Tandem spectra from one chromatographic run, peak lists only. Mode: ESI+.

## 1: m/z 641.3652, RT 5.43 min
371.1603|0.039;641.3661|1.000

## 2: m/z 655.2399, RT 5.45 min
313.2801|0.052;479.2148|0.052;489.2009|0.052;491.1935|0.051;505.2106|0.059;509.2177|0.064;518.1941|0.099;523.1914|0.193;525.2177|0.050;526.2154|0.062;533.2258|0.069;539.2305|0.129;540.2325|0.129;551.2302|0.078;552.2299|0.070;553.2108|0.175;554.2106|0.101;555.2136|0.066;565.2152|0.049;568.2289|0.303;569.2341|0.104;655.2399|1.000

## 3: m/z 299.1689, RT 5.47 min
143.0853|0.061;155.0916|0.068;163.0282|0.052;207.0503|0.109;239.2346|0.078;257.2511|0.074;266.2577|0.061;277.1600|0.056;299.1687|1.000

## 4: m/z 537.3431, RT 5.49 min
127.0366|0.007;155.0669|0.010;156.0750|0.008;171.0631|0.016;186.0853|0.006;199.0943|0.017;215.0893|0.014;216.0940|0.005;218.0753|0.005;271.1521|0.005;287.1468|0.015;303.1425|0.006;425.2172|0.013;465.2460|0.005;517.3664|0.006;534.3896|0.007;537.3438|1.000

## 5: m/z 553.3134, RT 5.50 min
553.3119|1.000;553.4307|0.033

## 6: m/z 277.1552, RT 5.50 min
145.0137|0.077;174.0682|0.112;207.0520|0.098;233.0660|0.119;277.1565|1.000

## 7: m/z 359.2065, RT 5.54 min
227.1271|1.000;229.1293|0.753;232.0788|0.541

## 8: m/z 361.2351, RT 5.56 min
360.2369|0.113;361.2354|1.000

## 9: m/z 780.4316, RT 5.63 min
188.0541|0.036;327.1089|0.030;409.1968|0.036;466.1940|0.027;469.2181|0.019;518.3160|0.038;519.3121|0.023;549.2850|0.075;551.2944|0.041;581.3159|0.100;582.3184|0.018;583.3240|0.102;584.3218|0.033;681.3786|0.022;778.4185|0.878;778.5385|0.024;780.4313|1.000

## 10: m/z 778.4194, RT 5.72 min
479.1200|0.024;535.2688|0.034;549.2828|0.028;550.2938|0.044;551.2942|0.028;567.2985|0.101;568.2963|0.024;581.3111|0.102;582.3179|0.034;583.3264|0.060;584.3510|0.018;756.4143|0.016;778.4205|1.000

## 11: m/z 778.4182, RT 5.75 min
133.0969|0.016;178.0808|0.014;188.0509|0.013;313.2733|0.021;371.1647|0.014;459.2400|0.019;492.2166|0.016;518.3167|0.019;535.2688|0.077;536.2830|0.015;549.2888|0.018;551.3015|0.016;567.2958|0.027;568.3078|0.016;581.3163|0.056;582.3238|0.020;583.3304|0.022;584.3337|0.032;656.3441|0.014;778.4198|1.000

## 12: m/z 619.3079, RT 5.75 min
121.0626|0.285;133.0857|0.322;135.0811|0.127;165.0899|0.272;177.1193|0.231;209.1153|0.354;233.1893|0.646;234.1869|0.193;241.9428|0.131;269.9384|0.193;277.2168|0.414;289.9448|0.162;321.2412|0.156;475.9922|0.175;477.9825|0.297;499.3676|0.162;540.0051|0.416;558.0157|0.170;603.4095|1.000;603.4755|0.168;604.4094|0.347;619.3128|0.894

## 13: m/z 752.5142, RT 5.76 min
123.0788|0.117;138.0930|0.148;154.1232|1.000;186.1497|0.211;188.0521|0.555;191.1206|0.127;205.0780|0.204;231.0585|0.118;232.1697|0.108;233.1885|0.146;246.1475|0.125;253.1546|0.146;278.1740|0.107;292.1966|0.209;337.0981|0.113;450.2156|0.159;464.3022|0.146;482.2498|0.106;496.2617|0.192;724.4119|0.858;725.4163|0.205;752.5200|0.346

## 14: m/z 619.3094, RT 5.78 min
121.0608|0.266;149.0967|0.200;165.0897|0.262;177.1097|0.224;233.1888|0.732;234.1964|0.255;277.2181|0.549;278.2300|0.191;288.9396|0.247;291.9425|0.168;321.2424|0.162;331.9726|0.160;393.9713|0.143;455.9889|0.324;477.9850|0.200;491.2772|0.153;540.0015|0.285;558.0096|0.153;603.4103|1.000;604.4153|0.236;605.4247|0.126;619.3068|0.462

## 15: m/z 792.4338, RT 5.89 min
188.0522|0.036;549.2916|0.108;581.3147|0.119;582.3151|0.074;583.3136|0.032;693.4647|0.035;694.4767|0.023;789.4371|0.024;792.4349|1.000

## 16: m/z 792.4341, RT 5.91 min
154.1251|0.013;199.0951|0.008;218.1495|0.010;313.2701|0.011;325.0942|0.011;403.2277|0.011;466.1806|0.013;530.3498|0.010;532.3336|0.014;533.3461|0.011;549.2908|0.062;550.2884|0.016;581.3109|0.092;582.3184|0.048;583.3077|0.009;789.4205|0.009;792.4345|1.000

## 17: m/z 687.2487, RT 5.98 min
159.1165|0.092;482.3284|0.073;502.2418|0.084;530.2229|0.120;549.2480|0.087;554.2037|0.055;557.2184|0.084;558.2213|0.067;559.2271|0.059;564.2135|0.084;581.2145|0.064;590.2421|0.088;593.2253|0.142;599.1960|0.055;609.2188|0.066;627.2158|0.078;628.2354|0.084;637.2150|0.123;638.2225|0.075;669.2368|0.180;684.4444|0.067;687.2475|1.000

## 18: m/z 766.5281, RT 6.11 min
138.0893|0.278;154.1233|0.794;168.1007|0.116;170.1140|0.113;176.1057|0.125;186.1486|0.685;188.0527|0.460;205.0794|0.416;208.1317|0.122;260.1628|0.365;292.1911|0.410;327.1552|0.126;397.2633|0.269;464.2330|0.616;465.2353|0.122;496.2609|0.674;497.2625|0.133;559.3295|0.224;706.3960|0.143;738.4266|1.000;739.4355|0.315;766.5337|0.348

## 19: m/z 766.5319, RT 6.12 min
123.0799|0.124;138.0896|0.163;154.1226|0.723;165.0906|0.117;170.1170|0.173;177.1136|0.151;186.1485|0.384;188.0529|0.740;190.1328|0.117;205.0793|0.195;208.1339|0.289;231.0596|0.124;247.2061|0.117;260.1658|0.518;292.1911|0.250;464.2388|0.372;496.2627|0.431;706.4034|0.143;738.4266|1.000;739.4251|0.156;764.3354|0.147;766.5325|0.226

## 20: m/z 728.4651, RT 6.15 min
188.0543|0.087;313.2789|0.188;724.5093|0.096;726.4579|0.135;726.4937|0.117;728.4639|1.000

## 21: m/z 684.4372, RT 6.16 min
145.0531|0.234;243.1133|0.194;359.3106|0.648;360.3195|0.236;385.1801|0.156;559.3284|0.141;684.4373|1.000

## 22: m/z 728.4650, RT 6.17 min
245.1419|0.100;261.1730|0.089;385.1786|0.334;388.2465|0.095;483.3629|0.130;574.1144|0.091;641.3478|0.127;724.5090|0.118;726.4753|0.088;728.4633|1.000

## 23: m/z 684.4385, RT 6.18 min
256.1879|0.248;267.2656|0.186;341.3102|0.230;359.3138|0.162;409.2280|0.125;549.2503|0.147;684.4393|1.000

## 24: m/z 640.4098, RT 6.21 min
134.0979|0.104;201.0690|0.168;372.1728|0.165;596.2880|0.168;638.2194|0.114;640.4106|1.000

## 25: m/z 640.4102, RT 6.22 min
188.0549|0.220;344.2778|0.260;411.2113|0.159;553.2933|0.153;559.3092|0.165;640.4076|1.000

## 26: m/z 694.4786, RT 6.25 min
692.3483|0.064;694.4795|1.000

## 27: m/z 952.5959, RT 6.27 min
143.0872|0.042;339.1621|0.069;385.1720|0.051;502.3662|0.049;541.3720|0.045;595.4020|0.045;607.3064|0.047;705.5026|0.041;749.5006|0.045;952.5950|1.000

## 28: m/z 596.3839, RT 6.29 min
133.0845|0.146;188.0614|0.083;243.1290|0.162;301.1426|0.371;302.1465|0.108;319.2240|0.091;415.2509|0.162;535.2590|0.120;596.3829|1.000

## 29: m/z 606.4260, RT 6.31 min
95.0891|0.048;177.1707|0.061;205.1589|0.096;213.1259|0.037;297.1982|0.055;311.1886|0.043;317.1687|0.044;606.4271|1.000

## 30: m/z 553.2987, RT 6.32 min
199.0974|0.041;303.1484|0.026;371.2276|0.141;404.7013|0.024;465.2412|0.025;550.5291|0.037;551.1337|0.024;551.2266|0.033;551.3543|1.000;553.2977|0.250

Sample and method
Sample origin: Cyanobacteria
Instrument: maXis
Study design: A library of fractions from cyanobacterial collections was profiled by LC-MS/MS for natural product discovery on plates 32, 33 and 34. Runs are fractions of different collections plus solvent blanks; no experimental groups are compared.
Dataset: Cyanobacteria Plate 32 33 34
Tags: cyanobacterial extracts
Repository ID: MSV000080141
